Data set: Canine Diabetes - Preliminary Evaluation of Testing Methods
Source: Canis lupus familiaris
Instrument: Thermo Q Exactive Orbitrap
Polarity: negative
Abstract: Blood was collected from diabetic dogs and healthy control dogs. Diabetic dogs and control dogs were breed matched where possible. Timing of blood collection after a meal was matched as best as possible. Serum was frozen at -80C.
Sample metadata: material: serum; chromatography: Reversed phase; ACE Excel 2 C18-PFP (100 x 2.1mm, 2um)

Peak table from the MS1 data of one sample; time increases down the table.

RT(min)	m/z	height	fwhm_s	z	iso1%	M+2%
6.38	326.125	7.2e4	4	-	-	-
6.39	116.072	7.6e4	4	-	-	-
6.39	307.990	4.8e4	5	-	-	-
6.41	278.065	1.5e5	3	-	-	-
6.42	220.065	2.5e5	4	1	13	-
6.42	226.018	6.9e4	3	-	-	-
6.43	199.981	5.1e4	91	-	-	-
6.43	186.077	3.8e4	9	-	-	-
6.43	130.087	3.8e4	7	-	-	-
6.46	92.025	2.1e5	55	-	-	-
6.46	217.119	3.4e4	3	-	-	-
6.48	294.066	5.7e4	3	1	28	-
6.48	202.018	5.0e4	4	-	-	-
6.49	246.073	4.3e5	3	-	-	-
6.49	282.050	3.2e5	3	-	-	-
6.49	153.031	9.0e4	74	-	-	-
6.49	156.067	7.8e4	16	-	-	-
6.49	126.020	7.3e4	84	-	-	-
6.49	258.037	5.5e4	4	-	-	-
6.49	87.019	5.4e4	4	-	-	-
6.49	159.041	3.7e4	79	-	-	-
6.49	226.047	3.3e4	59	-	-	-
6.50	173.046	2.3e5	3	-	-	-
6.50	337.035	1.3e5	4	-	-	-
6.50	236.056	1.2e5	4	1	21	-
6.50	249.007	1.2e5	4	1	14	-
6.50	209.093	1.1e5	4	-	-	-
6.50	144.046	9.6e4	5	-	-	-
6.50	178.977	7.4e4	82	-	-	-
6.50	343.053	7.2e4	3	-	-	-
6.50	343.078	6.1e4	3	-	-	-
6.50	218.013	5.7e4	6	-	-	-
6.50	230.956	4.7e4	63	-	-	-
6.52	239.078	3.2e4	3	-	-	-
6.53	131.036	5.1e4	82	-	-	-
6.53	88.899	3.8e4	11	-	-	-
6.55	144.923	3.3e4	56	-	-	-
6.56	98.024	2.0e5	119	1	6	-
6.56	173.057	3.3e4	66	-	-	-
6.57	283.068	9.8e4	3	-	-	-
6.57	155.991	6.2e4	90	-	-	-
6.57	161.082	4.5e4	3	-	-	-
6.57	230.050	3.8e4	4	-	-	-
6.57	205.072	3.8e4	3	-	-	-
6.59	303.083	1.2e5	3	-	-	-
6.59	293.055	1.1e5	3	-	-	-
6.60	88.966	9.1e4	19	-	-	-
6.62	129.020	3.9e4	11	-	-	-
6.62	100.040	3.8e4	81	-	-	-
6.63	308.099	4.2e5	3	-	-	-
6.63	254.080	2.3e5	2	-	-	-
6.63	188.093	1.7e5	4	-	-	-
6.63	169.098	1.1e5	4	-	-	-
6.63	142.087	8.6e4	4	-	-	-
6.63	88.040	3.9e4	3	-	-	-
6.63	99.009	3.2e4	69	-	-	-
6.64	92.007	1.5e5	17	-	-	-
6.64	203.002	5.6e4	5	-	-	-
6.64	188.056	5.0e4	5	-	-	-
6.67	219.078	1.6e5	3	-	-	-
6.69	149.028	8.7e4	3	-	-	-
6.69	281.089	6.8e4	3	-	-	-
6.69	89.011	5.7e4	10	-	-	-
6.69	289.087	4.2e4	6	-	-	-
6.70	250.969	1.5e5	3	-	-	-
6.70	246.008	3.5e4	3	-	-	-
6.71	158.082	8.2e4	4	-	-	-
6.71	86.024	7.2e4	76	-	-	-
6.71	265.058	4.0e4	5	-	-	-
6.71	183.041	3.4e4	68	-	-	-
6.71	146.046	3.0e4	59	-	-	-
6.73	296.100	6.7e4	3	-	-	-
6.73	149.047	4.3e4	4	-	-	-
6.74	225.088	3.2e5	4	-	-	-
6.74	113.036	2.3e5	90	1	5	-
6.74	130.087	1.6e5	3	-	-	-
6.74	248.989	8.5e4	3	-	-	-
6.74	186.041	6.7e4	2	-	-	-
6.74	135.020	3.8e4	105	-	-	-
6.75	92.007	1.5e5	16	-	-	-
6.75	315.083	8.7e4	3	-	-	-
6.75	143.046	6.9e4	83	-	-	-
6.75	212.054	6.3e4	4	-	-	-
6.75	187.061	3.6e4	7	-	-	-
6.75	139.051	3.5e4	77	-	-	-
6.77	143.071	1.4e5	4	-	-	-
6.77	99.020	1.4e5	93	-	-	-
6.77	136.932	3.9e4	207	-	-	-
6.77	210.052	3.7e4	66	-	-	-
6.77	89.075	3.1e4	7	-	-	-
6.78	96.009	9.3e4	100	-	-	-
6.78	198.052	3.7e4	70	-	-	-
6.79	261.985	2.6e5	3	-	-	-
6.79	234.974	7.8e4	3	-	-	-
6.79	246.992	5.3e4	5	-	-	-
6.81	235.072	1.7e5	3	-	-	-
6.81	286.984	1.6e5	5	-	-	-
6.81	217.989	1.0e5	4	-	-	-
6.81	330.974	7.7e4	4	-	-	-
6.81	187.109	7.3e4	3	-	-	-
6.81	276.955	5.0e4	4	-	-	-
6.81	348.955	4.3e4	3	-	-	-
6.81	354.972	3.3e4	3	-	-	-
6.82	250.969	3.9e5	4	-	-	-
6.82	199.007	4.1e4	7	-	-	-
6.82	112.040	3.1e4	83	-	-	-
6.84	157.051	1.9e5	4	-	-	-
6.84	245.114	1.3e5	3	-	-	-
6.84	227.104	6.2e4	3	-	-	-
6.85	290.034	1.5e5	4	-	-	-
6.85	91.030	3.1e4	53	-	-	-
6.87	288.018	2.1e5	5	1	16	-
6.87	230.997	1.5e5	3	-	-	-
6.87	259.013	5.6e4	6	-	-	-
6.87	187.014	3.8e4	6	-	-	-
6.87	115.076	3.3e4	5	-	-	-
6.88	233.012	3.5e5	4	-	-	-
6.88	219.078	1.8e5	4	-	-	-
6.88	131.071	1.8e5	7	-	-	-
6.88	197.043	1.6e5	6	-	-	-
6.88	182.046	8.5e4	4	-	-	-
6.88	186.077	4.5e4	5	-	-	-
6.88	159.066	4.5e4	8	-	-	-
6.88	219.088	3.6e4	5	-	-	-
6.89	97.040	7.6e4	103	-	-	-
6.89	135.031	4.4e4	5	-	-	-
6.89	145.025	3.9e4	84	-	-	-
6.89	176.986	3.5e4	6	-	-	-
6.91	203.002	3.2e5	5	1	9	-
6.91	243.992	1.2e5	3	-	-	-
6.92	127.040	9.4e4	4	-	-	-
6.94	127.015	1.3e5	339	-	-	-
6.94	89.011	3.6e4	9	-	-	-
6.95	176.039	3.4e5	4	1	9	5
6.95	121.030	2.1e5	5	-	-	-
6.95	242.043	8.4e4	4	-	-	-
6.95	192.034	5.2e4	5	-	-	-
6.95	130.066	5.2e4	3	-	-	-
6.95	156.042	4.3e4	68	-	-	-
6.95	124.028	3.6e4	110	-	-	-
6.97	107.025	1.4e5	95	-	-	-
6.97	129.031	9.9e4	96	-	-	-
6.97	155.046	7.8e4	91	-	-	-
6.97	180.042	7.1e4	78	-	-	-
6.97	168.042	5.0e4	78	-	-	-
6.97	166.062	4.4e4	71	-	-	-
7.01	226.070	1.1e5	4	-	-	-
7.01	279.099	6.8e4	3	-	-	-
7.01	194.057	4.0e4	75	-	-	-
7.01	170.057	3.6e4	68	-	-	-
7.02	109.029	6.1e4	8	-	-	-
7.04	310.116	2.1e5	5	-	-	-
7.04	131.071	1.1e5	4	-	-	-
7.04	150.031	4.8e4	80	-	-	-
7.04	193.036	4.4e4	4	-	-	-
7.05	167.033	8.9e4	3	-	-	-
7.05	213.038	4.4e4	5	-	-	-
7.06	141.031	2.7e5	93	-	-	-
7.06	111.020	1.8e5	95	-	-	-
7.06	123.020	1.3e5	95	-	-	-
7.06	136.052	1.1e5	99	-	-	-
7.06	127.051	8.6e4	101	-	-	-
7.08	89.024	2.0e5	173	-	-	-
7.08	125.036	2.0e5	97	-	-	-
7.08	122.036	1.6e5	95	-	-	-
7.08	116.035	1.2e5	120	-	-	-
7.08	108.020	1.1e5	100	-	-	-
7.08	134.036	6.7e4	97	-	-	-
7.08	126.031	6.6e4	95	-	-	-
7.08	74.024	5.4e4	4	-	-	-
7.08	230.043	5.3e4	4	-	-	-
7.08	302.136	4.4e4	4	-	-	-
7.08	119.025	4.2e4	104	-	-	-
7.08	82.029	3.2e4	67	-	-	-
7.09	110.036	7.1e4	121	-	-	-
7.09	95.025	7.0e4	94	-	-	-
7.09	217.108	3.0e4	5	-	-	-
7.11	227.104	1.6e5	4	-	-	-
7.11	226.070	1.0e5	4	-	-	-
7.11	184.062	3.5e4	5	-	-	-
7.12	233.012	1.9e5	4	-	-	-
7.12	232.976	1.8e5	5	-	-	-
7.12	229.976	1.6e5	3	-	-	-
7.12	162.023	5.9e4	3	-	-	-
7.14	245.114	2.4e5	3	-	-	-
7.14	165.023	1.8e5	5	1	14	-
7.14	284.035	1.3e5	3	-	-	-
7.14	176.075	8.8e4	3	1	15	-
7.14	130.087	3.6e4	5	-	-	-
7.15	218.997	3.7e4	4	-	-	-
7.15	88.967	3.5e4	11	-	-	-
7.16	259.130	1.6e5	3	-	-	-
7.16	308.117	9.2e4	3	-	-	-
7.16	203.002	3.7e4	4	-	-	-
7.18	253.119	2.8e5	3	-	-	-
7.18	204.981	6.6e4	4	-	-	-
7.18	119.947	3.7e4	31	-	-	-
7.18	165.030	3.4e4	3	-	-	-
7.19	234.080	4.1e5	3	1	11	-
7.19	233.012	2.7e5	4	1	9	-
